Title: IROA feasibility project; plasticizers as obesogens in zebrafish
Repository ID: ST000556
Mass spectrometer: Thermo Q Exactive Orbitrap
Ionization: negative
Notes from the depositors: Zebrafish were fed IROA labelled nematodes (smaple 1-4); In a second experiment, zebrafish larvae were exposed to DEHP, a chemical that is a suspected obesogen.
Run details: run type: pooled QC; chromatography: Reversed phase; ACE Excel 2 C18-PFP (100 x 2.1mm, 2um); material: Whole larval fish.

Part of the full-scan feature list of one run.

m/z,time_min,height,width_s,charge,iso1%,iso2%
118.016,0.05,3.6e6,1,-,-,-
135.043,0.05,2.9e5,1,-,-,-
121.015,0.05,2.7e5,1,-,-,-
120.032,0.05,2.2e5,1,-,-,-
108.020,0.05,1.8e5,1,-,-,-
93.020,0.06,2.1e5,1,-,-,-
163.908,0.06,1.8e5,1,-,-,-
145.942,0.06,1.6e5,2,-,-,-
132.868,0.06,2.6e5,1,-,-,-
134.865,0.06,2.6e5,1,-,-,-
112.985,0.06,3.3e6,1,1,2,1
170.871,0.06,5.9e5,1,-,-,-
258.916,0.06,5.6e5,1,1,7,5
126.881,0.06,3.8e5,1,-,-,-
172.867,0.06,3.7e5,1,-,-,-
128.878,0.06,2.5e5,1,-,-,-
326.903,0.06,1.8e5,1,-,-,-
190.928,0.07,9.1e6,1,1,4,2
146.939,0.07,8.2e6,2,1,1,1
336.859,0.07,1.8e6,1,1,9,9
180.900,0.07,1.3e6,1,1,3,28
102.948,0.07,1.2e6,1,-,-,-
308.863,0.07,1.1e6,1,1,9,12
136.910,0.07,7.6e5,1,-,-,-
187.929,0.07,6.2e5,1,-,-,-
326.829,0.07,6.1e5,1,-,-,-
188.933,0.07,5.4e5,1,-,-,-
320.887,0.07,5.1e5,1,-,-,-
144.943,0.07,4.9e5,2,-,-,-
180.974,0.07,4.6e5,1,-,-,-
143.939,0.07,4.4e5,1,-,-,-
240.911,0.07,4.3e5,1,1,7,-
96.969,0.07,3.6e5,32,-,-,-
408.787,0.07,2.8e5,1,-,-,-
334.862,0.07,2.5e5,1,-,-,-
138.907,0.07,2.3e5,1,-,-,-
262.858,0.07,2.3e5,1,-,-,-
178.978,0.07,2.0e5,1,-,-,-
189.931,0.07,2.0e5,2,-,-,-
328.827,0.07,2.0e5,1,-,-,-
196.895,0.07,1.9e5,1,-,-,-
298.835,0.07,1.7e5,1,-,-,-
316.802,0.07,1.6e5,1,-,-,-
84.008,0.07,2.2e5,1,-,-,-
141.030,0.07,1.8e5,1,-,-,-
88.003,0.08,9.3e5,4,-,-,-
83.025,0.08,5.7e5,2,-,-,-
160.842,0.08,5.2e5,2,-,-,-
162.839,0.08,4.7e5,2,1,3,33
232.902,0.08,3.7e5,1,-,-,-
188.913,0.08,3.6e5,1,-,-,-
130.014,0.08,2.0e5,6,-,-,-
103.003,0.08,1.8e5,9,-,-,-
322.898,0.08,1.7e5,1,-,-,-
100.004,0.12,6.6e5,31,-,-,-
102.956,0.12,1.6e5,13,-,-,-
85.004,0.12,4.7e5,3,-,-,-
85.004,0.14,4.7e5,2,-,-,-
72.993,0.15,3.5e5,31,-,-,-
85.004,0.18,4.9e5,11,-,-,-
89.075,0.37,1.6e5,1,-,-,-
220.939,0.40,3.3e5,33,-,-,-
200.965,0.42,1.3e6,30,-,-,-
156.975,0.42,3.7e5,31,-,-,-
89.991,0.44,6.1e5,30,-,-,-
110.970,0.47,7.9e5,30,-,-,-
118.998,0.47,3.5e5,33,-,-,-
198.936,0.49,1.4e5,34,-,-,-
90.992,0.50,2.6e5,34,-,-,-
88.988,0.55,2.8e7,34,-,-,-
116.983,0.56,2.5e6,33,-,-,-
202.941,0.56,1.8e6,2,1,4,2
176.962,0.56,5.9e5,3,1,3,-
178.978,0.57,2.6e6,3,1,3,2
206.973,0.57,6.0e5,3,-,-,-
150.983,0.57,5.3e5,3,1,3,-
228.959,0.57,2.1e5,29,1,8,-
256.955,0.57,1.4e5,3,-,-,-
89.991,0.58,6.1e5,4,-,-,-
170.833,0.58,4.6e5,4,1,7,70
168.836,0.58,3.1e5,4,-,-,-
290.947,0.58,1.6e5,3,-,-,-
242.943,0.59,2.7e5,4,-,-,-
156.963,0.59,1.9e5,3,-,-,-
180.974,0.59,6.1e5,3,1,4,-
158.979,0.59,5.2e5,3,1,13,14
152.978,0.59,4.2e5,3,-,-,-
288.936,0.59,1.5e5,2,1,17,16
174.956,0.59,5.1e6,3,1,3,1
272.899,0.59,1.2e6,3,1,4,2
146.961,0.59,7.5e5,3,1,3,-
262.935,0.59,6.8e5,3,1,6,-
304.914,0.59,6.5e5,2,1,6,-
216.931,0.59,2.5e5,3,1,7,-
188.913,0.59,1.9e5,3,-,-,-
270.898,0.59,1.5e5,3,-,-,-
306.926,0.60,1.5e6,3,1,7,-
218.946,0.60,8.7e5,3,1,5,2
172.940,0.60,5.0e5,3,1,4,-
190.928,0.60,3.2e5,3,1,2,2
164.927,0.60,2.6e5,3,-,-,-
402.855,0.60,2.5e5,2,-,-,-
271.899,0.60,2.2e5,3,-,-,-
302.899,0.60,2.1e5,2,1,7,-
404.869,0.60,3.0e5,3,1,9,-
146.939,0.60,2.9e5,3,-,-,-
316.888,0.60,2.4e5,3,-,-,-
240.928,0.60,1.6e5,4,-,-,-
232.902,0.60,1.6e5,3,1,5,-
161.093,0.62,4.2e5,1,1,7,-
72.993,0.62,1.9e5,4,-,-,-
224.954,0.62,1.8e5,1,-,-,-
136.872,0.62,1.5e5,3,-,-,-
226.970,0.62,4.6e5,1,-,-,-
278.983,0.62,1.5e5,1,-,-,-
94.996,0.63,6.5e5,5,-,-,-
296.970,0.63,3.2e5,2,-,-,-
212.987,0.63,2.9e5,2,-,-,-
184.991,0.63,3.4e6,5,1,5,-
141.002,0.63,1.0e6,4,1,4,2
398.980,0.63,2.3e5,4,-,-,-
302.976,0.63,2.2e5,4,-,-,-
162.984,0.63,2.2e5,4,-,-,-
258.987,0.63,1.4e5,3,-,-,-
147.010,0.63,1.1e6,4,-,-,-
146.009,0.63,2.0e5,4,-,-,-
282.985,0.63,1.7e5,3,-,-,-
267.012,0.64,9.5e5,3,1,5,-
191.000,0.64,4.9e5,4,-,-,-
214.997,0.64,4.8e5,3,-,-,-
266.011,0.64,2.3e5,3,-,-,-
198.022,0.64,2.3e5,3,-,-,-
301.035,0.64,1.6e5,3,-,-,-
336.013,0.65,1.6e5,2,-,-,-
97.011,0.65,1.1e7,3,1,2,1
217.013,0.65,2.8e6,3,1,4,2
321.040,0.65,2.0e6,2,1,8,3
96.010,0.65,9.0e5,3,-,-,-
320.038,0.65,6.3e5,2,-,-,-
337.014,0.65,6.0e5,3,1,14,19
285.001,0.65,5.8e5,3,1,22,-
372.053,0.65,5.2e5,2,-,-,-
493.053,0.65,4.9e5,2,1,15,5
232.986,0.65,3.4e5,3,-,-,-
545.071,0.65,3.4e5,2,1,15,7
528.092,0.65,3.0e5,2,-,-,-
303.051,0.65,2.8e5,3,-,-,-
440.042,0.65,2.8e5,2,-,-,-
492.053,0.65,2.3e5,2,-,-,-
597.084,0.65,2.2e5,2,1,18,-
509.028,0.65,2.1e5,2,1,16,-
457.017,0.65,1.9e5,2,1,14,-
388.030,0.65,1.8e5,2,-,-,-
596.082,0.65,1.7e5,2,-,-,-
319.024,0.65,1.6e5,3,-,-,-
633.122,0.65,1.6e5,2,1,24,-
565.134,0.65,1.5e5,2,-,-,-
149.026,0.65,6.5e6,3,1,4,1
269.026,0.65,2.6e6,2,1,6,2
251.037,0.65,2.4e6,3,1,5,-
200.038,0.65,1.8e6,3,-,-,-
252.051,0.65,1.6e6,3,-,-,-
373.055,0.65,1.2e6,2,1,12,3
425.070,0.65,1.1e6,2,1,13,5
164.999,0.65,1.1e6,3,1,4,-
199.024,0.65,9.0e5,3,-,-,-
477.081,0.65,8.3e5,2,1,13,5
356.080,0.65,6.8e5,2,-,-,-
268.026,0.65,6.2e5,2,-,-,-
424.066,0.65,5.6e5,2,-,-,-
389.028,0.65,4.9e5,2,1,9,-
476.080,0.65,4.8e5,2,-,-,-
216.012,0.65,4.1e5,3,-,-,-
243.013,0.65,2.7e5,3,-,-,-
544.066,0.65,2.0e5,2,-,-,-
295.027,0.65,1.7e5,3,-,-,-
561.044,0.65,1.5e5,2,-,-,-
201.039,0.66,7.6e6,3,1,5,2
253.053,0.66,5.4e6,3,1,7,2
305.067,0.66,3.0e6,2,1,9,3
357.080,0.66,1.5e6,2,1,13,4
304.065,0.66,1.2e6,2,-,-,-
409.093,0.66,1.1e6,2,1,12,4
148.025,0.66,1.0e6,3,-,-,-
250.037,0.66,7.7e5,3,-,-,-
461.107,0.66,6.8e5,2,1,15,4
441.042,0.66,6.1e5,2,1,12,5
408.095,0.66,5.6e5,2,-,-,-
529.095,0.66,5.1e5,2,1,12,5
460.109,0.66,4.0e5,2,-,-,-
513.120,0.66,3.2e5,2,1,14,-
581.110,0.66,2.5e5,2,1,17,-
580.109,0.66,2.0e5,2,-,-,-
649.094,0.66,1.7e5,2,-,-,-
303.066,0.66,1.7e5,2,-,-,-
512.119,0.66,1.9e5,2,-,-,-
199.037,0.66,1.4e5,2,-,-,-
383.006,0.67,2.8e5,4,1,11,-
376.999,0.67,2.0e5,4,1,16,-
279.994,0.67,1.5e5,4,-,-,-
